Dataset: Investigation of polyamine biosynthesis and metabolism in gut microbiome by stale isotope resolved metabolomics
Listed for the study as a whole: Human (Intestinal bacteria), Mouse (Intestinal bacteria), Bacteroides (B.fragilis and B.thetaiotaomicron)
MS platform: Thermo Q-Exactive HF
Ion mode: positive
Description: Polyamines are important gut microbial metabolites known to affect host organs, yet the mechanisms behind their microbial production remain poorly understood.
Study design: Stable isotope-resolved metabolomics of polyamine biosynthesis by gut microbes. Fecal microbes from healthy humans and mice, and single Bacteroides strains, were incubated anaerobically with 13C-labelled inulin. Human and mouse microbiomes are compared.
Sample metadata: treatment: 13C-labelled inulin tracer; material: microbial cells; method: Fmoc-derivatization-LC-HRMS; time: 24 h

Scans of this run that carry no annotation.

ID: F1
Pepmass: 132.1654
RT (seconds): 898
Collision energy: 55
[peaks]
53.0031/19
86.0970/19
87.1002/34
88.1126/582
89.1158/1000
90.1131/11
90.1189/51
132.1660/110
END

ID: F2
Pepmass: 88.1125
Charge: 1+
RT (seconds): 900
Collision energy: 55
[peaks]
53.0030/26
61.0292/258
70.0658/31
72.0450/130
88.1125/1000
END

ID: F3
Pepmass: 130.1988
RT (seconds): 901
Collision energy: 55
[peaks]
86.0969/39
88.1125/1000
89.1158/53
103.1288/10
END

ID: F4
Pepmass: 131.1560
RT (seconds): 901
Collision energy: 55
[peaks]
57.9637/17
88.1125/1000
89.1102/28
89.1159/138
END

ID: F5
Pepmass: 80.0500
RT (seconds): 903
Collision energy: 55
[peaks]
53.0394/30
63.9985/10
80.0500/1000
END

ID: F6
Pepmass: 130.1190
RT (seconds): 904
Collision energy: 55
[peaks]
86.0970/29
88.1126/1000
89.1157/36
END

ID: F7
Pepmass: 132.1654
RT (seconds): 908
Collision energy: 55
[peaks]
53.0031/16
86.0972/18
87.1002/33
88.1126/585
89.1158/1000
90.1190/50
132.1659/103
END

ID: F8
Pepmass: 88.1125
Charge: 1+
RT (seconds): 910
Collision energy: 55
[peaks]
53.0030/22
58.0661/13
61.0292/199
70.0658/21
72.0451/131
88.1125/1000
END

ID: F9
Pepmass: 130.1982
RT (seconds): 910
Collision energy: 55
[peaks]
86.0970/18
88.1125/1000
89.1159/36
END

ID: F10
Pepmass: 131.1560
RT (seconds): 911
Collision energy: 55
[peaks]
53.0238/10
59.9184/12
76.0993/15
83.9152/13
86.0966/19
88.1125/1000
89.1158/140
END

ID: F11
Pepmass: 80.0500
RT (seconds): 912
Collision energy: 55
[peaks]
53.0395/32
63.9985/13
80.0501/1000
END

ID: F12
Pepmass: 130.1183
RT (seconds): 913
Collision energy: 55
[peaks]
86.0970/33
88.1125/1000
89.1159/48
END

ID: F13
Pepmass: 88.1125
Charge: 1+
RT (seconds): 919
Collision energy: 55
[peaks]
53.0032/16
61.0293/175
70.0659/43
72.0451/110
88.1125/1000
END

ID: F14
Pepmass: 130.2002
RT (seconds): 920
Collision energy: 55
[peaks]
86.0971/13
88.1125/1000
89.1159/35
END

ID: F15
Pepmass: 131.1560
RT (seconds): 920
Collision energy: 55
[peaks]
50.9240/13
70.9151/16
72.0651/18
86.0968/26
88.1125/1000
89.1159/107
END

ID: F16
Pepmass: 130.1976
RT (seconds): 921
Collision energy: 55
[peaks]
86.0969/14
88.1125/1000
89.1160/55
END

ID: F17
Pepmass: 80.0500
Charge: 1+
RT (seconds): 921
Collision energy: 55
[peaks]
53.0394/34
63.9985/10
80.0500/1000
END

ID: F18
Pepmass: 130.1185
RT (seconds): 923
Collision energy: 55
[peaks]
86.0970/30
88.1125/1000
89.1154/47
END

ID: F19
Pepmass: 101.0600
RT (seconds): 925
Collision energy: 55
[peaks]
53.0031/21
55.0551/42
57.0708/20
58.0296/34
58.0659/328
59.0612/1000
60.0452/64
60.0816/193
69.0342/49
72.0814/125
73.0655/279
74.0607/56
74.0971/724
101.0601/31
END

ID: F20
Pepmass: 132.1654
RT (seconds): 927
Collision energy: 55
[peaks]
53.0030/16
86.0969/22
87.1002/33
88.1126/601
89.1158/1000
90.1189/47
132.1661/99
END

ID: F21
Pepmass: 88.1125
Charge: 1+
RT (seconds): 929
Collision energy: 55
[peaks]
53.0031/14
61.0292/195
70.0657/28
72.0451/130
88.1126/1000
END

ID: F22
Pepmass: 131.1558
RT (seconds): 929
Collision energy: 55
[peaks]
86.0970/21
88.1125/1000
89.1159/95
END

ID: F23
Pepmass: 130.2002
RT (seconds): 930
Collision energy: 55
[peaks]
86.0968/16
88.1125/1000
89.1156/37
END

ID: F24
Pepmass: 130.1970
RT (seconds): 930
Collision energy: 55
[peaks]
86.0969/34
88.1125/1000
89.1157/47
END

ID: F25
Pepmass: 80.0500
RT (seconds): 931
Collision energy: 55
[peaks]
53.0394/32
63.9985/11
80.0501/1000
END

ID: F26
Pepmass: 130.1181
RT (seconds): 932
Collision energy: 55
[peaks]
86.0968/47
88.1125/1000
89.1158/40
END

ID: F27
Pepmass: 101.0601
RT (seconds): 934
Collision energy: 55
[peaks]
53.0030/20
55.0551/37
58.0296/29
58.0659/355
59.0612/1000
60.0452/68
60.0816/207
61.0291/17
69.0342/41
72.0814/125
73.0654/232
74.0607/69
74.0971/691
101.0600/31
END

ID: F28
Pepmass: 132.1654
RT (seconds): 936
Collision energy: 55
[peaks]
53.0029/15
86.0970/21
87.1002/29
88.1125/569
89.1158/1000
90.1191/48
132.1660/98
END

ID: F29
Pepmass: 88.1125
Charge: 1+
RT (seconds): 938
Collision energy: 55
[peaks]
53.0030/13
55.0826/10
61.0292/205
70.0658/25
72.0451/155
88.1125/1000
END

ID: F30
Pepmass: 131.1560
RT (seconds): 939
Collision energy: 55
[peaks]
88.1125/1000
89.1159/101
END

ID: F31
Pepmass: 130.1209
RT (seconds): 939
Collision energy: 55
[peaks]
86.0968/14
88.1125/1000
89.1158/47
END

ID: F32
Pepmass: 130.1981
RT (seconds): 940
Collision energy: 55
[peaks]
86.0969/31
88.1125/1000
89.1158/48
END

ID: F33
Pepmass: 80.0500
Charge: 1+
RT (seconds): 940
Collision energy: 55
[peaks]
53.0394/28
63.9985/11
80.0500/1000
END

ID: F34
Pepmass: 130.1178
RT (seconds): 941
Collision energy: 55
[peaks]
86.0968/32
88.1125/1000
89.1157/37
END

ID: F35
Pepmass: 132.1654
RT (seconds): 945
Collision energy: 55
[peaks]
53.0030/14
86.0969/20
87.1003/25
88.1125/567
89.1158/1000
90.1189/49
132.1659/112
END

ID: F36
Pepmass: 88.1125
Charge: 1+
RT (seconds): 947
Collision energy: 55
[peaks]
53.0030/19
61.0292/232
70.0658/55
71.8939/11
72.0451/123
88.1125/1000
END

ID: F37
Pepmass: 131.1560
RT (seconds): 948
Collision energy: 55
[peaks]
86.0970/24
88.1126/1000
89.1158/116
END

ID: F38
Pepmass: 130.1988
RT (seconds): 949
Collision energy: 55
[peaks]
86.0970/37
88.1125/1000
89.1156/60
END

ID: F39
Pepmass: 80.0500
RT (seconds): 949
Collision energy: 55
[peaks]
53.0394/34
63.9985/9
80.0500/1000
END

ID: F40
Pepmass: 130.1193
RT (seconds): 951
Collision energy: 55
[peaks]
86.0969/33
88.1126/1000
89.1157/38
END

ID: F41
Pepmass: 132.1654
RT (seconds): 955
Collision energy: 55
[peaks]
53.0030/15
86.0970/20
87.1003/28
88.1125/580
89.1158/1000
90.1131/10
90.1193/49
132.1659/94
END

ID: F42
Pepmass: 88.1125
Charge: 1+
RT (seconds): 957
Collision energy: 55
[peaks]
61.0293/216
70.0659/14
72.0450/104
72.0840/13
79.9075/13
88.1125/1000
END

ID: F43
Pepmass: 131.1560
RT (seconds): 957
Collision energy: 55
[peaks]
86.0970/33
88.1125/1000
89.1158/122
94.0471/18
END

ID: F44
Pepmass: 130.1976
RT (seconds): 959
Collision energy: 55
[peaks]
86.0969/35
88.1126/1000
89.1159/60
END

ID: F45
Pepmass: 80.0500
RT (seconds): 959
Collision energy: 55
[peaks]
53.0394/33
63.9985/11
80.0500/1000
END

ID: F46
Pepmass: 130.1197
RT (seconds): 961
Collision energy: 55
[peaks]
86.0968/35
88.1125/1000
89.1157/43
END

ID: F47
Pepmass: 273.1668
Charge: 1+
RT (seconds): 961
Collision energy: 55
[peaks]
56.0874/774
57.0708/902
67.0548/756
90.0265/825
91.9880/1000
173.9036/837
END

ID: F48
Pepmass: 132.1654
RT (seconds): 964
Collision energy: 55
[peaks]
53.0030/12
86.0969/16
87.1002/32
88.1125/578
89.1158/1000
90.1191/51
132.1658/113
END

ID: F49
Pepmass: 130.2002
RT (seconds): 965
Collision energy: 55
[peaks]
86.0970/19
88.1125/1000
89.1159/35
END

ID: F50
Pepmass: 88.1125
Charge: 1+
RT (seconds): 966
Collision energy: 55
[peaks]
53.0030/21
61.0292/260
69.0338/14
72.0452/107
88.1125/1000
END

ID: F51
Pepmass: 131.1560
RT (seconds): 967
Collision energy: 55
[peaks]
86.0970/23
88.1125/1000
89.1158/147
103.9298/17
END

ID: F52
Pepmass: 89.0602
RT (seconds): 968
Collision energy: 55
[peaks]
61.0292/1000
72.0451/444
74.0298/20
END

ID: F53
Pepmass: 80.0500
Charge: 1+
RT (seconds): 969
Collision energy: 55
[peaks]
53.0394/35
63.9985/12
80.0500/1000
END

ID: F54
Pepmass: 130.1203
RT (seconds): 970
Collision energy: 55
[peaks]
86.0969/30
88.1125/1000
89.1158/41
END

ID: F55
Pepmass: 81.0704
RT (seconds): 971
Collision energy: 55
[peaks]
53.0030/52
53.0394/263
54.0427/31
79.0548/643
81.0704/1000
END

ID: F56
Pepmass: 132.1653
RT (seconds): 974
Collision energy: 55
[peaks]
53.0030/20
86.0970/18
87.1002/32
88.1125/585
89.1158/1000
90.1190/54
132.1658/113
END

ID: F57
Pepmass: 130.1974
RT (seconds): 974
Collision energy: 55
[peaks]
86.0969/12
88.1125/1000
89.1159/55
END

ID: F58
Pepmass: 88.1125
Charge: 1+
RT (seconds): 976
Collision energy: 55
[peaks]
52.9028/11
53.0030/18
58.9293/13
61.0292/470
61.0589/12
70.0658/31
72.0451/152
80.0262/13
88.1125/1000
END

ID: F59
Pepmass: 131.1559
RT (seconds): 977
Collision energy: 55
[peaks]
77.8725/15
80.0193/15
86.0966/26
88.1125/1000
89.1158/137
END

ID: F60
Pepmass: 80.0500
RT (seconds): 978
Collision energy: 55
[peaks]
53.0394/44
63.9985/12
80.0500/1000
END

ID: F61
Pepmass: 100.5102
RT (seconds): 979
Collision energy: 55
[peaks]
55.0550/123
57.0707/55
58.0295/55
58.0659/35
59.0499/198
59.0612/737
60.0452/49
69.0342/126
73.0654/1000
82.0736/108
83.0861/35
88.0046/34
97.0096/33
98.0074/35
END

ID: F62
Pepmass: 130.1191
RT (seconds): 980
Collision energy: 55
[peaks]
86.0970/34
88.1125/1000
89.1161/17
END

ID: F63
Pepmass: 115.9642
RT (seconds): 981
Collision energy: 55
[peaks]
55.0551/127
57.9356/80
59.0500/76
70.0657/40
72.0452/65
74.0607/109
74.0971/372
74.9382/300
75.0267/277
81.0008/42
88.0761/61
92.9485/144
93.0370/1000
115.9641/53
END

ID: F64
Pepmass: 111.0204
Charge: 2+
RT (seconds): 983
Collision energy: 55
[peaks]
69.0706/87
88.0047/878
88.5034/272
89.0024/296
97.0099/1000
98.0075/281
99.5125/119
106.0152/111
108.5176/61
115.9642/585
116.9720/155
117.9596/173
133.9745/266
135.9699/64
END

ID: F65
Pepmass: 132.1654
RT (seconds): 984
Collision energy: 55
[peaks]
53.0030/18
59.9312/17
86.0970/19
87.1002/32
88.0047/10
88.1125/596
89.1158/1000
90.1130/11
90.1192/52
105.0702/11
132.1659/104
END

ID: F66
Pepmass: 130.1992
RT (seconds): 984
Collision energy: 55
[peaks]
86.0969/37
88.1125/1000
89.1157/60
END

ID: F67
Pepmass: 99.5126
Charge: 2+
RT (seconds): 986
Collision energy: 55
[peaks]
55.0550/164
57.0343/32
57.9356/148
79.0548/237
81.0704/1000
82.0738/90
88.0047/133
88.5033/60
97.0098/178
98.0076/65
115.9642/227
116.9721/29
117.9596/65
133.9743/69
END

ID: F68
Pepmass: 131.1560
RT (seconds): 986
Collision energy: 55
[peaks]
84.9817/18
86.0967/17
88.1126/1000
89.1158/120
END

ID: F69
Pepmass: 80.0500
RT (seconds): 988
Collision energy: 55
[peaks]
51.0238/5
53.0394/62
57.9356/9
59.9311/10
61.0115/6
63.9985/19
74.9382/9
75.9359/8
76.9336/12
80.0500/1000
END

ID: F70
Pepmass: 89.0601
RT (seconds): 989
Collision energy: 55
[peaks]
54.9384/12
57.0344/21
61.0292/1000
71.0498/18
71.9409/132
72.0451/146
72.0814/17
72.9376/71
74.9983/210
84.0034/151
87.0045/50
89.0602/36
END

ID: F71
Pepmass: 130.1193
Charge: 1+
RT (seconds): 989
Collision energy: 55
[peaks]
86.0970/30
88.1126/1000
89.1158/46
END

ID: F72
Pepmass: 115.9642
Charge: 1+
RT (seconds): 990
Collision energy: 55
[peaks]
55.0551/49
57.9356/218
59.0500/39
62.9904/19
73.9305/61
74.0971/64
74.9382/1000
75.0267/264
75.9258/37
75.9360/205
92.9485/219
93.0371/434
93.9464/46
115.9643/110
END

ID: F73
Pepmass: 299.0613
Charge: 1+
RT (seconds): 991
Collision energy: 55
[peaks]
73.0475/306
91.0578/1000
92.0570/110
94.9940/70
168.0372/62
201.9825/63
226.0435/86
266.9989/427
267.9992/429
268.9958/603
283.0310/148
284.0307/450
285.0289/402
299.0603/136
END

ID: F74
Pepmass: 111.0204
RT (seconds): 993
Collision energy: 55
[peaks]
55.0551/22
57.9357/71
69.0705/35
75.9359/22
78.9993/26
84.9461/29
88.0047/862
89.0022/275
97.0099/1000
98.0075/310
100.0113/50
105.0035/25
106.0151/99
107.0128/31
END

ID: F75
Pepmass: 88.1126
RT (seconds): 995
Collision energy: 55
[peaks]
54.9384/15
57.0344/12
57.9356/15
61.0292/1000
69.0705/23
70.8932/11
71.9409/235
72.0450/85
74.9382/21
74.9982/382
84.0035/204
88.1125/520
END

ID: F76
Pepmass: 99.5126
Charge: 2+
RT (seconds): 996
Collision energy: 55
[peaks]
55.0551/172
57.9357/118
79.0548/234
81.0704/1000
82.0737/106
88.0047/271
88.5036/152
89.0026/77
97.0099/259
115.9643/306
116.9622/86
116.9719/82
117.9598/84
133.9745/115
END

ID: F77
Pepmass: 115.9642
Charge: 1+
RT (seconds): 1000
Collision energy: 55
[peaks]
55.0551/154
57.9357/116
59.0500/85
70.0659/90
74.0971/90
74.9382/797
75.0267/551
75.9361/188
88.0762/58
92.9485/212
93.0371/1000
93.9464/55
97.0079/53
115.9642/90
END

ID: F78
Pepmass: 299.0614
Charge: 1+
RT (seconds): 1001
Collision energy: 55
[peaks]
73.0475/440
84.9603/101
91.0577/1000
182.9553/123
225.0424/86
226.0432/100
229.0201/82
266.9991/465
267.9991/658
268.9976/566
283.0290/345
284.0307/421
285.0290/500
299.0613/279
END

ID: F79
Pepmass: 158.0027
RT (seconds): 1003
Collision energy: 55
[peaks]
53.0395/39
57.0343/22
57.0707/29
72.0450/27
74.9382/23
75.9361/24
76.9337/23
78.9976/214
95.0493/50
97.0080/1000
106.9921/163
120.0237/47
125.0025/469
148.0184/20
END

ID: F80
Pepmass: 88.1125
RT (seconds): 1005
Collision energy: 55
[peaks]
57.0344/14
61.0292/1000
69.0708/29
70.0658/16
71.0500/29
71.9411/47
72.0449/59
74.9982/131
84.0034/81
85.0073/13
88.1125/324
END

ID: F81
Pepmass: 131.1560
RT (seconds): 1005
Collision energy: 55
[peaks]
86.0971/24
88.1125/1000
89.1108/17
89.1159/106
END

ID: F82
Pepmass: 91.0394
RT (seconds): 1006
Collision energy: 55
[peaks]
56.9656/147
57.9356/796
58.9335/71
59.9310/301
61.0292/68
62.0325/79
65.0393/188
74.9381/130
75.9360/206
76.9956/110
84.9461/138
88.0047/1000
89.0023/557
91.0393/812
END

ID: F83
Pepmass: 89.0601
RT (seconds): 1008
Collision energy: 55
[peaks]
57.0344/11
61.0292/1000
62.0326/12
68.9528/42
71.0497/24
71.9410/41
72.0451/72
72.9379/71
74.9981/97
84.0035/50
87.0045/138
89.0601/43
END

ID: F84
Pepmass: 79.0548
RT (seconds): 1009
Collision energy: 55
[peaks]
50.0160/8
51.0238/39
53.0395/326
55.0187/16
56.9657/13
57.9356/21
61.0114/39
62.0193/15
63.9985/153
72.9377/12
74.9382/26
75.9358/9
77.0391/49
79.0548/1000
END

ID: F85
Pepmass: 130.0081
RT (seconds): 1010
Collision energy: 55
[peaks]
86.0970/42
88.1125/1000
89.1157/10
END

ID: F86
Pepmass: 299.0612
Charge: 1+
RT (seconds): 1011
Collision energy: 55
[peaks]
73.0474/551
91.0578/1000
93.0544/77
182.9549/117
200.9652/75
223.0278/77
225.0429/74
266.9987/631
267.9993/672
268.9963/717
283.0293/494
284.0311/397
285.0274/570
299.0614/360
END

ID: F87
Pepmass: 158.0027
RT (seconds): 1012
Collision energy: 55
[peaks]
53.0395/17
55.9353/12
60.9873/22
78.9976/278
95.0495/22
97.0079/1000
106.9921/195
120.0238/29
125.0025/454
148.0184/15
END

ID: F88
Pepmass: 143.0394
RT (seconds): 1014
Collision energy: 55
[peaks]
55.0551/89
57.0707/78
59.0499/54
60.9872/98
69.0706/121
78.9976/242
83.0861/36
97.0080/1000
101.9503/45
102.0133/37
116.9720/69
120.0237/728
138.0340/313
143.0396/32
END

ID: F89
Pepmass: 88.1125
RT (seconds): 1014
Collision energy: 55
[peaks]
57.0343/17
61.0292/1000
69.0706/34
70.0657/16
71.0499/11
71.9409/13
72.0450/51
74.9983/46
78.9977/14
84.0034/16
88.1125/295
END

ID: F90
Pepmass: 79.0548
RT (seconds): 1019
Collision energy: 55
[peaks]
50.0159/10
51.0238/37
53.0394/323
54.0427/10
55.0187/16
56.9656/9
61.0114/40
62.0192/9
63.9985/124
72.9378/14
74.9382/11
77.0392/45
79.0548/1000
END

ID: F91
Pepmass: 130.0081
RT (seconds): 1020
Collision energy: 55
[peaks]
86.0968/14
88.1125/1000
89.1159/17
97.0079/11
END
